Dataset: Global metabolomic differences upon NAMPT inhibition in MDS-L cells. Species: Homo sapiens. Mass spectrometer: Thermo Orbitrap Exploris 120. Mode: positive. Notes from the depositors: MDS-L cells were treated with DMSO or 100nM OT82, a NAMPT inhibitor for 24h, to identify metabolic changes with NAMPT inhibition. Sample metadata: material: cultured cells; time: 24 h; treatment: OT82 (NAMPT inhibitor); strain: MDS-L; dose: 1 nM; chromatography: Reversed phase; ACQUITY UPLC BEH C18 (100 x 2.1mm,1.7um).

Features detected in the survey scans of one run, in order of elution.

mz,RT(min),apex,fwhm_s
510.621,0.67,3.6e5,1
844.443,0.67,3.5e5,2
646.570,0.67,3.4e5,1
846.440,0.67,3.3e5,2
706.526,0.67,3.2e5,1
554.602,0.67,3.2e5,1
416.733,0.67,3.2e5,6
678.505,0.67,3.2e5,1
378.777,0.67,3.1e5,6
528.656,0.67,3.1e5,2
568.579,0.67,3.1e5,1
628.599,0.67,3.1e5,2
670.520,0.67,3.0e5,1
740.458,0.67,3.0e5,1
694.546,0.67,3.0e5,2
738.461,0.67,2.9e5,1
684.496,0.67,2.8e5,1
750.507,0.67,2.8e5,2
788.434,0.67,2.7e5,1
728.478,0.67,2.7e5,1
358.774,0.67,2.7e5,4
496.644,0.67,2.7e5,1
534.647,0.67,2.6e5,2
452.662,0.67,2.5e5,1
636.587,0.67,2.5e5,2
764.484,0.67,2.4e5,1
802.411,0.67,2.4e5,1
650.565,0.67,2.4e5,2
704.529,0.67,2.4e5,1
864.429,0.67,2.4e5,1
438.685,0.67,2.4e5,1
658.617,0.67,2.3e5,7
794.423,0.67,2.3e5,1
320.771,0.67,2.3e5,2
276.789,0.67,2.3e5,1
618.550,0.67,2.3e5,1
560.591,0.67,2.2e5,1
404.686,0.67,2.2e5,1
708.523,0.67,2.2e5,1
660.534,0.67,2.1e5,1
742.456,0.67,2.1e5,1
752.505,0.67,2.1e5,1
592.606,0.67,2.0e5,2
586.615,0.67,1.9e5,2
320.818,0.67,1.9e5,5
868.423,0.67,1.9e5,1
522.601,0.67,1.8e5,1
686.558,0.67,1.8e5,2
114.893,0.67,1.7e5,1
860.415,0.67,1.7e5,1
848.437,0.67,1.7e5,1
262.812,0.67,1.5e5,1
672.594,0.67,9.8e4,6
318.821,0.68,4.8e5,7
240.860,0.68,3.5e5,7
191.040,0.68,3.4e5,2
866.426,0.68,2.9e5,1
169.058,0.68,2.6e5,2
746.513,0.68,2.6e5,1
656.620,0.68,2.4e5,7
578.629,0.68,2.1e5,2
520.717,0.68,2.0e5,7
784.487,0.68,1.9e5,1
716.576,0.68,1.9e5,6
924.384,0.68,1.9e5,1
766.481,0.68,1.9e5,1
476.689,0.68,1.7e5,2
205.068,0.68,1.7e5,2
262.859,0.68,1.7e5,6
850.432,0.68,1.0e5,1
271.965,0.68,4.2e5,1
90.055,0.68,2.0e5,2
574.682,0.68,2.0e5,7
840.449,0.68,1.8e5,1
786.484,0.68,1.5e5,1
714.579,0.68,1.5e5,7
634.638,0.68,1.4e5,7
311.983,0.68,1.3e5,2
636.635,0.68,1.2e5,7
578.676,0.69,2.3e5,7
198.087,0.69,4.9e5,1
613.159,0.69,4.0e5,1
598.661,0.69,2.8e5,7
156.102,0.69,2.5e5,2
538.706,0.69,2.4e5,6
710.077,0.69,1.8e5,1
654.623,0.69,1.3e5,8
142.026,0.69,8.2e4,2
493.996,0.70,4.7e5,1
450.032,0.70,4.3e5,1
327.080,0.70,4.2e5,1
483.647,0.70,4.1e5,1
231.972,0.70,4.1e5,1
152.071,0.70,3.6e5,1
176.066,0.70,3.5e5,1
176.055,0.70,3.3e5,1
242.100,0.70,3.2e5,1
299.960,0.70,3.0e5,1
416.780,0.70,2.9e5,4
174.014,0.70,2.6e5,1
